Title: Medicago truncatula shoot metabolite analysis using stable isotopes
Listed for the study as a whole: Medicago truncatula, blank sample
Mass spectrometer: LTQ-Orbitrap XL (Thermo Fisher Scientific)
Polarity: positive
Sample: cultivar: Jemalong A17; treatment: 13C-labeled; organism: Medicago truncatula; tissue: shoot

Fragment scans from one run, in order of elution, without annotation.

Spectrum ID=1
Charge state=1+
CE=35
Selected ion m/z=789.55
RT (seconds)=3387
[511.44,37],
[519.36,100]
END

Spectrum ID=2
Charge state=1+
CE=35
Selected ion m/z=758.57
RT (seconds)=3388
[281.31,50],
[475.33,25],
[477.22,39],
[502.68,50],
[573.64,31],
[600.58,27],
[601.61,28],
[643.39,20],
[669.52,34],
[683.59,22],
[695.87,25],
[697.58,33],
[698.51,24],
[699.67,24],
[700.69,21],
[739.58,100],
[740.64,66],
[741.80,58]
END

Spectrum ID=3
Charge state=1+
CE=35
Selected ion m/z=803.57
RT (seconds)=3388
[519.36,100],
[525.35,34],
[785.64,3]
END

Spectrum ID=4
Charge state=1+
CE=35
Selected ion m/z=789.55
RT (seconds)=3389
[511.41,33],
[512.44,11],
[519.39,100],
[520.44,27],
[727.41,3],
[770.80,4]
END

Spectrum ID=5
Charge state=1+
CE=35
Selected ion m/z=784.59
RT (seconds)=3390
[309.43,100],
[461.29,54],
[482.29,17],
[485.44,16],
[506.48,41],
[528.70,28],
[594.86,20],
[605.39,19],
[626.31,24],
[712.98,22],
[724.60,19],
[726.68,44],
[739.19,20],
[740.30,16],
[748.39,23],
[762.77,34],
[766.57,91],
[767.46,43]
END

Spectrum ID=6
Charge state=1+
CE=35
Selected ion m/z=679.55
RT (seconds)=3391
[359.34,15],
[377.41,16],
[403.14,15],
[423.38,60],
[473.43,16],
[489.35,18],
[491.27,53],
[505.42,37],
[521.62,14],
[535.30,18],
[547.43,16],
[591.51,22],
[615.08,15],
[619.45,52],
[623.50,22],
[633.56,38],
[643.49,19],
[661.40,100]
END

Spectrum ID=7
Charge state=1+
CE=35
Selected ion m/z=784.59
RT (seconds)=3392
[261.33,4],
[327.32,20],
[335.34,18],
[587.52,25],
[604.71,7],
[605.36,100],
[723.47,3],
[749.57,5],
[765.52,5],
[766.71,4],
[767.65,5]
END

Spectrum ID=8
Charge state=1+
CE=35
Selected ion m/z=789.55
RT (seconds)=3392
[511.44,37],
[519.38,100]
END

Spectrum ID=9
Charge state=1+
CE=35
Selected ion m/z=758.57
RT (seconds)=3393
[281.06,38],
[347.34,22],
[476.27,24],
[478.40,30],
[501.93,22],
[502.77,25],
[519.72,24],
[600.08,35],
[600.87,41],
[695.41,41],
[697.66,35],
[699.61,39],
[700.58,23],
[712.38,22],
[713.43,22],
[739.68,100],
[740.87,54],
[741.90,33]
END

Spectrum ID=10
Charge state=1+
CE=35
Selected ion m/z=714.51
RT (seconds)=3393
[331.18,6],
[459.36,8],
[461.33,7],
[509.73,6],
[541.37,5],
[545.91,6],
[599.56,56],
[645.71,6],
[653.52,9],
[654.60,10],
[655.80,20],
[656.63,11],
[668.92,7],
[670.12,9],
[695.58,52],
[696.68,59],
[697.41,100],
[698.52,7]
END

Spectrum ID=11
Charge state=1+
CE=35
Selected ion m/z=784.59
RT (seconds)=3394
[261.36,4],
[327.47,19],
[335.43,17],
[587.47,27],
[605.31,100],
[697.60,3],
[723.54,4],
[749.02,4],
[765.51,4],
[766.54,3],
[767.63,7]
END

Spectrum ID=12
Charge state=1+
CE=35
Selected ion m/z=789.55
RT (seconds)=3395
[511.48,39],
[519.39,100]
END

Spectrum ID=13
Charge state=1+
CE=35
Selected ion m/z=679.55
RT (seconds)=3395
[332.91,13],
[423.35,48],
[491.47,26],
[505.48,48],
[507.20,13],
[517.50,14],
[519.45,16],
[533.48,21],
[549.14,22],
[567.66,18],
[605.32,43],
[615.49,13],
[619.29,23],
[621.30,18],
[623.47,20],
[633.23,21],
[660.75,41],
[661.53,100]
END

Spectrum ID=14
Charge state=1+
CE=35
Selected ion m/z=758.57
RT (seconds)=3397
[281.20,47],
[475.28,45],
[476.32,37],
[477.44,27],
[502.63,25],
[571.64,22],
[599.52,36],
[697.65,38],
[698.82,22],
[699.73,42],
[701.65,22],
[713.44,25],
[723.42,26],
[738.66,34],
[739.57,31],
[740.68,65],
[741.55,100],
[742.41,27]
END

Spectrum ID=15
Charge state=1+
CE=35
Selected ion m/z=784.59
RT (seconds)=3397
[309.56,46],
[335.32,15],
[521.36,15],
[564.06,19],
[572.18,15],
[603.09,14],
[636.38,19],
[641.49,19],
[679.63,16],
[698.74,15],
[699.37,14],
[700.03,21],
[712.77,18],
[726.94,36],
[765.29,22],
[766.34,54],
[766.95,100],
[767.69,39]
END

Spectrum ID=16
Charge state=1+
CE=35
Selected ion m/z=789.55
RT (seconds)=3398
[511.45,33],
[519.34,100]
END

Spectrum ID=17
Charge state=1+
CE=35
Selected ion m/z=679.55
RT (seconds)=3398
[321.51,11],
[333.27,12],
[381.41,12],
[423.31,16],
[447.59,19],
[490.99,14],
[491.66,12],
[505.63,19],
[567.42,13],
[575.35,12],
[591.00,11],
[605.40,38],
[618.92,11],
[619.57,12],
[623.32,14],
[660.63,15],
[661.47,100],
[662.19,12]
END

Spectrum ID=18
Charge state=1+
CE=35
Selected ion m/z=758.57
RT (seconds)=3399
[281.22,39],
[475.41,49],
[476.43,55],
[477.29,25],
[519.33,25],
[537.64,28],
[599.52,48],
[600.57,30],
[655.68,27],
[669.37,27],
[697.65,42],
[699.60,66],
[713.53,30],
[722.45,33],
[738.91,33],
[739.71,81],
[740.86,100],
[741.60,65]
END

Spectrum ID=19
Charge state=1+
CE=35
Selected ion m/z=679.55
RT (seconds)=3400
[255.20,16],
[403.16,11],
[447.49,12],
[459.46,14],
[473.61,13],
[489.40,11],
[493.58,12],
[505.55,22],
[567.26,13],
[591.71,21],
[605.53,16],
[619.55,18],
[621.45,13],
[623.61,27],
[633.46,21],
[634.27,12],
[660.85,36],
[661.66,100]
END

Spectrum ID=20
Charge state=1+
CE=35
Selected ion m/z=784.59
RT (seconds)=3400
[353.41,20],
[377.40,24],
[424.20,15],
[480.46,17],
[505.95,27],
[545.29,18],
[612.61,15],
[641.61,26],
[647.68,24],
[699.32,61],
[710.41,19],
[723.58,30],
[726.76,15],
[740.86,18],
[755.47,19],
[762.69,22],
[766.55,100],
[767.39,47]
END

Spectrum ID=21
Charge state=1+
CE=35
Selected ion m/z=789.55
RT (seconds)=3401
[511.40,31],
[519.39,100],
[520.53,3]
END

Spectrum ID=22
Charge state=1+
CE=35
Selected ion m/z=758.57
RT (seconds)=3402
[281.19,42],
[475.40,40],
[476.40,35],
[503.37,30],
[519.43,31],
[571.54,34],
[599.43,70],
[657.76,27],
[695.40,48],
[697.79,55],
[699.61,64],
[711.30,45],
[712.37,36],
[721.44,34],
[738.49,30],
[739.50,74],
[740.54,54],
[741.42,100]
END

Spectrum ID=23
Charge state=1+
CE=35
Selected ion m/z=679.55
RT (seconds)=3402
[333.34,13],
[401.21,10],
[489.11,20],
[491.68,14],
[505.33,12],
[533.59,9],
[559.66,10],
[577.48,11],
[579.65,10],
[605.07,13],
[615.55,10],
[616.43,11],
[619.70,18],
[623.45,33],
[633.63,27],
[643.71,13],
[661.51,100],
[662.57,17]
END

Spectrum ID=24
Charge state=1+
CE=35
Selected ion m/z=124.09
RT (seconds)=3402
[82.93,100],
[107.06,15],
[124.10,12]
END

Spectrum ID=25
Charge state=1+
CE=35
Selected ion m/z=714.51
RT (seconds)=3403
[457.47,13],
[459.15,7],
[599.62,67],
[613.62,9],
[629.42,9],
[651.52,9],
[654.94,9],
[655.75,9],
[656.76,11],
[667.61,7],
[668.52,9],
[669.56,15],
[677.65,12],
[678.94,7],
[695.51,45],
[696.62,55],
[697.43,100],
[698.73,7]
END

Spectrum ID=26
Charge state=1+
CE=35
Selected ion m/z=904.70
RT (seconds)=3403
[346.01,7],
[467.61,8],
[534.48,9],
[545.56,9],
[589.75,7],
[594.51,7],
[625.40,10],
[626.40,12],
[701.58,7],
[716.57,14],
[759.64,8],
[786.76,12],
[813.31,11],
[819.45,7],
[844.75,9],
[845.61,8],
[885.79,48],
[887.11,100]
END

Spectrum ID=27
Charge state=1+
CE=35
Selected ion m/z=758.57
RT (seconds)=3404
[281.15,50],
[475.40,28],
[476.42,37],
[503.31,26],
[519.12,34],
[599.43,53],
[600.42,27],
[673.43,25],
[698.64,35],
[699.61,61],
[711.64,58],
[721.39,25],
[723.17,40],
[738.53,43],
[739.56,100],
[740.75,78],
[741.47,77],
[742.44,27]
END

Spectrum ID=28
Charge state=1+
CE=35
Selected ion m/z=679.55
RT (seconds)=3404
[375.28,20],
[393.28,13],
[505.50,16],
[519.30,13],
[521.42,17],
[549.03,16],
[567.40,18],
[577.37,15],
[591.45,23],
[593.12,15],
[605.35,25],
[615.58,22],
[619.44,22],
[623.30,29],
[633.42,58],
[634.32,13],
[661.03,50],
[661.66,100]
END

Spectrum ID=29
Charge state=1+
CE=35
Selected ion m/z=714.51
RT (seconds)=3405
[382.48,6],
[459.44,6],
[513.45,7],
[583.64,6],
[599.09,14],
[599.70,44],
[602.42,6],
[625.61,9],
[651.46,12],
[652.91,7],
[655.63,14],
[656.71,6],
[669.35,10],
[671.70,6],
[695.53,54],
[696.71,64],
[697.51,100],
[698.76,8]
END

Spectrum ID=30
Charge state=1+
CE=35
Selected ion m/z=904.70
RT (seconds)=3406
[462.61,12],
[574.37,17],
[580.98,14],
[593.56,13],
[595.35,15],
[626.51,23],
[627.52,12],
[638.96,14],
[647.80,16],
[657.08,22],
[712.13,13],
[788.91,13],
[841.88,14],
[846.14,21],
[868.89,18],
[885.68,41],
[886.59,76],
[887.23,100]
END
